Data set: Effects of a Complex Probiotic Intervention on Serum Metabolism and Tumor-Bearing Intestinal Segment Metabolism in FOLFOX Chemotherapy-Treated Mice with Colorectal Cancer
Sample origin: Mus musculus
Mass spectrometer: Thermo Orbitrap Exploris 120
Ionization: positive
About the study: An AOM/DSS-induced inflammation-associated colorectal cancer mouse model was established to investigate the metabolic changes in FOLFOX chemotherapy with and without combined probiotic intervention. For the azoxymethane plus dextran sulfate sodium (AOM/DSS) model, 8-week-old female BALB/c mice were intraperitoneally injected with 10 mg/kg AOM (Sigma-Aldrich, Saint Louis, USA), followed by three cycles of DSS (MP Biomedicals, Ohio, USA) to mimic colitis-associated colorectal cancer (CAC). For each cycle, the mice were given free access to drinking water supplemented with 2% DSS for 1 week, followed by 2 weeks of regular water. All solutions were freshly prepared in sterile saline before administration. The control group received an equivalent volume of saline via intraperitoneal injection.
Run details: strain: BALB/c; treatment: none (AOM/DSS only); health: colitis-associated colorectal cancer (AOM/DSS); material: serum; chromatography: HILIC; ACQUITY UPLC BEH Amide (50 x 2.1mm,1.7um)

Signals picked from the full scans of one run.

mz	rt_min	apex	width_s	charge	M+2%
525.985	3.40	1.1e6	3	-	-
626.883	3.40	8.8e5	5	-	-
752.875	3.40	8.0e5	3	-	-
475.867	3.40	8.0e5	3	-	-
670.872	3.40	7.9e5	3	-	-
569.850	3.40	7.8e5	3	-	-
467.943	3.40	7.1e5	3	-	-
460.925	3.40	5.6e5	3	-	-
174.011	3.40	4.1e5	3	-	-
364.008	3.41	2.3e6	2	-	-
216.033	3.41	1.7e6	2	-	-
422.050	3.41	1.3e6	3	-	-
282.005	3.41	1.2e6	3	-	-
487.847	3.41	7.2e5	3	-	-
469.972	3.41	6.8e5	2	-	-
588.871	3.41	5.8e5	4	-	-
466.841	3.41	3.5e5	3	-	-
650.873	3.41	3.2e5	3	-	-
612.832	3.41	3.1e5	5	-	-
90.055	3.42	2.8e6	5	-	-
321.997	3.42	1.5e6	3	-	-
544.881	3.42	1.2e6	5	-	-
387.969	3.42	1.1e6	3	-	-
99.055	3.42	9.2e5	3	-	-
954.686	3.42	6.5e5	4	-	-
541.819	3.42	5.8e5	3	-	-
493.933	3.42	4.7e5	2	-	-
605.792	3.42	3.7e5	3	-	-
687.798	3.42	3.6e5	3	-	-
583.810	3.42	3.2e5	2	-	-
672.852	3.42	3.1e5	3	-	-
908.742	3.42	3.0e5	3	-	-
329.007	3.42	2.6e5	4	-	-
656.802	3.42	2.5e5	3	-	-
462.903	3.42	2.4e5	3	-	-
930.723	3.42	2.0e5	3	-	-
756.838	3.42	1.8e5	4	-	-
116.082	3.43	2.5e6	3	-	-
462.878	3.43	1.6e6	5	-	-
528.849	3.43	1.5e6	5	-	-
265.111	3.43	1.2e6	8	1	-
400.903	3.43	1.1e6	5	-	-
318.900	3.43	8.4e5	5	-	-
120.102	3.43	6.9e5	14	-	-
262.981	3.43	5.3e5	10	-	-
634.814	3.43	5.1e5	5	-	-
590.849	3.43	4.6e5	5	-	-
506.868	3.43	4.5e5	5	-	-
484.885	3.43	4.1e5	5	-	-
932.703	3.43	4.0e5	3	-	-
126.102	3.43	4.0e5	3	-	-
804.758	3.43	3.9e5	4	-	-
667.792	3.43	3.8e5	2	-	-
144.927	3.43	3.5e5	9	-	-
718.798	3.43	3.4e5	5	-	-
740.779	3.43	3.4e5	3	-	-
780.801	3.43	3.2e5	4	-	-
674.835	3.43	3.0e5	3	-	-
252.928	3.43	2.8e5	5	-	-
824.762	3.43	2.8e5	3	-	-
650.842	3.43	2.6e5	4	-	-
208.938	3.43	2.6e5	3	-	-
802.781	3.43	2.6e5	3	-	-
758.814	3.43	2.3e5	4	-	-
771.783	3.43	2.2e5	2	-	-
296.918	3.43	2.2e5	3	-	-
630.868	3.43	2.2e5	3	-	-
910.722	3.43	2.0e5	4	-	-
813.775	3.43	2.0e5	3	-	-
180.978	3.43	1.8e5	12	-	-
335.926	3.43	1.6e5	3	-	-
694.838	3.43	1.5e5	3	-	-
429.929	3.43	1.4e5	3	-	-
441.891	3.43	1.3e5	6	-	-
424.864	3.44	1.4e6	5	-	-
552.810	3.44	1.2e6	5	-	-
486.839	3.44	1.2e6	5	-	-
592.829	3.44	1.1e6	5	1	-
676.811	3.44	1.0e6	5	1	-
530.828	3.44	9.4e5	5	-	-
654.829	3.44	9.2e5	5	1	-
402.882	3.44	8.9e5	5	-	-
614.811	3.44	8.8e5	5	1	-
570.846	3.44	8.7e5	6	-	-
698.795	3.44	7.7e5	5	1	-
568.842	3.44	7.2e5	5	-	-
486.864	3.44	7.1e5	5	-	-
782.775	3.44	6.6e5	4	-	-
658.775	3.44	5.4e5	3	-	-
385.940	3.44	5.2e5	5	-	-
636.793	3.44	5.2e5	5	-	-
760.793	3.44	4.7e5	4	-	-
738.811	3.44	4.6e5	4	-	-
720.775	3.44	4.2e5	5	-	-
884.789	3.44	3.7e5	5	1	-
928.756	3.44	3.6e5	5	-	-
592.803	3.44	3.2e5	3	-	-
696.816	3.44	3.1e5	3	-	-
800.810	3.44	3.1e5	3	-	-
1052.760	3.44	3.0e5	3	1	-
950.739	3.44	2.6e5	4	-	-
886.765	3.44	2.3e5	3	-	-
729.793	3.44	2.2e5	3	-	-
864.784	3.44	2.2e5	4	-	-
568.868	3.44	2.2e5	4	-	-
764.739	3.44	2.2e5	3	-	-
791.793	3.44	2.0e5	4	-	-
926.781	3.44	1.9e5	3	-	-
707.809	3.44	1.9e5	4	-	-
526.883	3.44	1.7e5	4	-	-
749.801	3.44	1.7e5	3	-	-
1001.750	3.44	1.6e5	3	-	-
253.924	3.44	1.6e5	11	-	-
1034.722	3.44	1.6e5	3	-	-
1043.739	3.44	1.6e5	3	-	-
1056.705	3.44	1.5e5	3	-	-
674.803	3.44	1.4e5	3	-	-
217.105	3.44	1.4e5	8	-	-
1032.749	3.44	1.4e5	3	-	-
1050.778	3.44	1.4e5	3	-	-
855.767	3.44	1.2e5	3	-	-
176.128	3.45	1.1e6	4	-	-
508.847	3.45	9.4e5	5	-	-
163.110	3.45	8.4e5	3	-	-
906.775	3.45	6.7e5	4	1	-
102.091	3.45	6.1e5	5	-	-
125.021	3.45	5.9e5	3	-	-
822.792	3.45	5.7e5	4	-	-
266.097	3.45	5.3e5	3	-	-
319.895	3.45	4.4e5	7	-	-
632.847	3.45	4.2e5	5	-	-
990.758	3.45	4.0e5	3	-	-
358.893	3.45	3.2e5	4	-	-
359.888	3.45	3.1e5	7	-	-
968.777	3.45	3.0e5	3	-	-
425.859	3.45	2.8e5	6	-	-
844.774	3.45	2.8e5	4	-	-
1136.743	3.45	2.8e5	3	-	-
1012.740	3.45	2.7e5	3	-	-
548.865	3.45	2.7e5	4	-	-
1074.741	3.45	2.5e5	3	-	-
833.784	3.45	2.4e5	3	-	-
1158.724	3.45	2.2e5	3	-	-
875.776	3.45	2.1e5	3	-	-
1096.721	3.45	1.9e5	4	-	-
948.766	3.45	1.9e5	4	-	-
465.852	3.45	1.6e5	5	-	-
290.884	3.45	1.6e5	6	-	-
140.043	3.45	1.5e5	2	-	-
302.974	3.45	1.5e5	5	-	-
531.825	3.45	1.4e5	5	-	-
937.774	3.45	1.4e5	3	-	-
1134.762	3.45	1.3e5	3	-	-
988.780	3.45	1.1e5	3	-	-
966.797	3.45	1.0e5	3	-	-
725.840	3.45	9.7e4	3	-	-
332.895	3.45	9.6e4	6	-	-
118.061	3.46	1.1e6	6	-	-
103.039	3.46	8.4e5	4	-	-
85.028	3.46	2.0e5	3	-	-
853.792	3.46	1.7e5	4	-	-
356.856	3.46	1.5e5	6	-	-
250.892	3.46	1.4e5	7	-	-
393.209	3.46	7.1e4	4	-	-
805.756	3.46	7.0e4	3	-	-
685.204	3.47	9.6e4	6	-	-
295.129	3.47	8.2e4	6	-	-
686.202	3.47	7.8e4	6	-	-
614.484	3.47	7.4e4	17	-	-
611.185	3.47	6.9e4	16	-	-
758.222	3.47	6.5e4	3	-	-
203.139	3.49	2.3e5	3	-	-
344.228	3.49	6.5e4	15	-	-
198.124	3.50	1.5e5	21	-	-
164.029	3.50	1.3e5	13	-	-
152.071	3.50	1.2e5	15	-	-
173.071	3.50	1.0e5	16	-	-
290.269	3.50	8.3e4	14	-	-
275.277	3.50	8.0e4	15	-	-
174.128	3.50	7.3e4	16	-	-
116.082	3.51	2.5e6	6	-	-
144.102	3.51	2.4e6	4	1	-
288.075	3.51	1.7e6	3	-	-
310.057	3.51	1.0e6	3	-	-
99.055	3.51	1.0e6	7	-	-
332.039	3.51	7.0e5	3	-	-
270.064	3.51	4.6e5	3	-	-
330.191	3.51	4.0e5	2	-	-
76.076	3.51	3.7e5	14	-	-
246.134	3.51	1.3e5	15	-	-
133.080	3.52	3.7e5	8	-	-
197.090	3.52	3.5e5	6	-	-
204.123	3.52	3.0e5	19	1	25
85.132	3.52	2.4e5	12	-	-
125.082	3.52	2.1e5	16	-	-
255.098	3.52	1.9e5	13	-	-
344.207	3.52	1.5e5	4	-	-
203.053	3.52	1.3e5	7	-	-
160.133	3.52	1.3e5	6	-	-
126.022	3.52	1.2e5	4	-	-
273.181	3.52	1.1e5	2	-	-
153.063	3.52	9.4e4	8	-	-
190.098	3.52	8.4e4	15	-	-
109.076	3.52	7.6e4	15	-	-
170.033	3.52	6.5e4	8	-	-
129.066	3.53	3.1e6	4	1	-
83.060	3.53	1.0e6	16	1	-
175.108	3.53	6.5e5	6	-	-
130.098	3.53	4.2e5	15	-	-
365.105	3.53	3.5e5	3	-	-
111.055	3.53	3.5e5	15	-	-
143.082	3.53	2.9e5	9	-	-
261.144	3.53	2.7e5	5	-	-
160.097	3.53	2.0e5	15	-	-
70.065	3.53	2.0e5	15	-	-
71.060	3.53	1.8e5	7	-	-
75.055	3.53	1.5e5	8	-	-
99.092	3.53	1.5e5	15	-	-
199.119	3.53	1.2e5	6	-	-
123.055	3.53	1.1e5	15	-	-
259.092	3.53	8.8e4	5	-	-
158.165	3.53	8.0e4	15	-	-
157.097	3.53	7.8e4	7	-	-
92.037	3.53	7.1e4	16	-	-
142.086	3.53	6.5e4	13	-	-
85.076	3.55	2.3e5	15	-	-
131.081	3.55	1.3e5	12	-	-
124.087	3.55	9.2e4	7	-	-
127.098	3.55	7.5e4	13	-	-
153.088	3.55	7.2e4	13	-	-
90.055	3.56	1.5e6	9	1	-
367.143	3.56	7.3e5	3	1	-
156.102	3.56	4.9e5	3	-	-
143.093	3.56	3.5e5	12	-	-
143.118	3.56	2.1e5	7	-	-
362.217	3.56	2.1e5	2	-	-
181.028	3.56	2.0e5	88	-	-
250.178	3.56	1.9e5	14	-	-
246.079	3.56	1.4e5	2	-	-
81.045	3.56	1.1e5	14	-	-
180.102	3.56	8.3e4	8	-	-
256.094	3.57	1.3e6	9	1	-
281.150	3.57	7.3e5	3	-	-
132.066	3.57	4.2e5	14	-	-
190.144	3.57	3.7e5	5	-	-
406.132	3.57	2.4e5	2	-	-
102.066	3.57	2.1e5	12	-	-
188.082	3.57	2.0e5	14	-	-
231.145	3.57	1.9e5	3	-	-
197.103	3.57	1.6e5	4	-	-
429.210	3.57	1.2e5	15	-	-
103.050	3.57	8.3e4	12	-	-
117.066	3.59	1.5e6	5	1	-
114.055	3.59	2.7e5	13	-	-
121.079	3.59	1.7e5	6	-	-
203.150	3.59	1.2e5	15	-	-
194.102	3.59	1.1e5	4	-	-
114.077	3.59	1.0e5	9	-	-
108.056	3.59	8.4e4	15	-	-
219.134	3.60	1.3e6	3	-	-
160.108	3.60	1.1e6	4	-	-
122.076	3.60	5.1e5	5	-	-
88.022	3.60	3.9e5	4	-	-
204.003	3.60	3.8e5	3	-	-
120.011	3.60	3.1e5	4	-	-
149.042	3.60	3.0e5	3	-	-
215.139	3.60	2.1e5	4	-	-
74.006	3.60	2.0e5	4	-	-
165.051	3.60	1.8e5	39	-	-
185.999	3.60	1.6e5	4	-	-
158.013	3.60	1.4e5	15	-	-
192.102	3.60	1.0e5	3	-	-
198.112	3.60	1.0e5	4	-	-
199.180	3.60	9.1e4	17	-	-
316.188	3.60	7.9e4	10	-	-
200.103	3.60	7.8e4	3	-	-
149.040	3.60	7.4e4	3	-	-
112.087	3.61	2.2e6	8	1	-
279.051	3.61	9.2e5	3	-	-
170.025	3.61	4.5e5	4	-	-
140.002	3.61	4.0e5	102	-	-
95.060	3.61	2.4e5	9	-	-
76.039	3.61	1.9e5	10	-	-
188.176	3.61	1.4e5	17	-	-
197.140	3.61	1.2e5	15	-	-
155.045	3.61	1.1e5	15	-	-
184.073	3.61	1.1e5	4	-	-
331.932	3.61	9.4e4	7	-	-
102.001	3.61	8.2e4	3	-	-
235.913	3.61	6.9e4	14	-	-
93.082	3.63	2.8e6	4	-	-
92.098	3.63	2.4e6	4	-	-
104.071	3.63	1.0e6	5	-	-
330.191	3.63	7.1e5	3	-	-
87.044	3.63	2.9e5	3	-	-
86.060	3.63	2.7e5	5	-	-
109.102	3.63	1.7e5	3	-	-
214.112	3.63	1.4e5	10	-	-
233.915	3.63	7.4e4	15	-	-
276.155	3.64	1.5e6	3	-	-
84.044	3.64	1.3e6	2	-	-
145.109	3.64	3.3e5	12	-	-
216.134	3.64	3.0e5	4	-	-
203.114	3.64	2.5e5	5	-	-
128.082	3.64	2.2e5	13	-	-
157.061	3.64	1.2e5	9	-	-
209.128	3.64	1.1e5	4	-	-
202.071	3.64	9.5e4	5	-	-
173.103	3.64	8.2e4	14	-	-
150.058	3.64	7.1e4	15	-	-
241.155	3.65	2.4e6	3	1	-
120.066	3.65	1.9e6	12	1	-
244.075	3.65	1.4e6	3	-	-
166.053	3.65	1.1e6	8	1	-
220.106	3.65	1.0e6	3	-	-
261.102	3.65	8.1e5	3	-	-
174.087	3.65	7.9e5	8	1	-
231.170	3.65	6.1e5	3	-	-
299.057	3.65	5.9e5	3	-	-
278.076	3.65	5.8e5	5	-	-
102.055	3.65	5.3e5	12	-	-
281.150	3.65	4.4e5	4	-	-
184.133	3.65	3.4e5	5	-	-
302.160	3.65	3.1e5	2	-	-
189.123	3.65	2.8e5	4	-	-
236.080	3.65	2.7e5	2	-	-
132.113	3.65	2.0e5	5	-	-
141.077	3.65	1.6e5	14	-	-
294.050	3.65	1.5e5	5	-	-
140.118	3.65	1.4e5	14	-	-
174.112	3.65	1.3e5	5	-	-
217.155	3.65	1.3e5	6	-	-
139.062	3.65	1.2e5	14	-	-
106.086	3.65	1.1e5	14	-	-
365.105	3.65	8.5e4	6	-	-
243.170	3.65	7.7e4	3	-	-
158.154	3.65	7.0e4	15	-	-
318.191	3.66	2.7e6	3	1	-
406.132	3.66	2.2e5	5	-	-
115.087	3.66	1.6e5	7	-	-
98.071	3.66	1.3e5	15	-	-
257.161	3.66	1.2e5	5	-	-
318.986	3.66	1.2e5	5	-	-
145.061	3.66	1.1e5	7	-	-
295.025	3.66	1.1e5	5	-	-
281.048	3.66	9.9e4	9	-	-
273.043	3.66	9.8e4	5	-	-
379.008	3.66	9.7e4	5	-	-
175.144	3.66	8.0e4	7	-	-
145.097	3.66	7.8e4	6	-	-
298.000	3.66	7.6e4	5	-	-
163.050	3.66	7.4e4	12	-	-
358.186	3.66	7.3e4	5	-	-
165.066	3.66	7.2e4	14	-	-
210.017	3.66	6.4e4	6	-	-
253.015	3.68	2.7e5	5	-	-
122.081	3.68	1.6e5	13	-	-
171.113	3.68	1.6e5	4	-	-
166.086	3.68	1.2e5	11	-	-
315.087	3.68	6.2e4	5	-	-
262.129	3.69	5.6e5	3	-	-
297.144	3.69	4.3e5	3	-	-
188.035	3.69	4.1e5	6	-	-
430.162	3.69	2.3e5	6	-	-
213.022	3.69	1.8e5	5	-	-
288.087	3.69	1.3e5	7	-	-
186.149	3.69	1.2e5	4	-	-
227.100	3.69	1.2e5	3	-	-
159.088	3.69	9.8e4	9	-	-
188.128	3.69	8.8e4	5	-	-
337.110	3.69	8.7e4	4	-	-
204.009	3.69	8.5e4	5	-	-
191.040	3.70	2.0e6	6	1	-
176.128	3.70	1.6e6	3	-	-
185.032	3.70	1.4e6	5	-	-
151.048	3.70	7.4e5	5	-	-
101.071	3.70	7.3e5	7	-	-
152.032	3.70	6.8e5	5	-	-
359.092	3.70	6.7e5	5	1	-
156.077	3.70	6.7e5	6	1	-
359.124	3.70	4.8e5	6	-	-
174.149	3.70	3.8e5	3	-	-
527.143	3.70	3.3e5	4	-	-
182.081	3.70	3.3e5	3	-	-
133.097	3.70	2.4e5	6	-	-
134.081	3.70	1.7e5	5	-	-
375.099	3.70	1.5e5	6	-	-
444.069	3.70	1.4e5	5	-	-
167.022	3.70	1.4e5	5	-	-
207.014	3.70	1.4e5	5	-	-
381.073	3.70	1.2e5	5	-	-
129.102	3.70	1.1e5	15	-	-
91.050	3.70	1.1e5	10	-	-
187.031	3.70	1.1e5	5	-	-
314.160	3.70	1.1e5	5	-	-
179.118	3.70	1.1e5	15	-	-
96.056	3.70	1.0e5	14	-	-
188.103	3.70	9.8e4	6	-	-
187.108	3.70	9.6e4	5	-	-
266.173	3.70	9.5e4	13	-	-
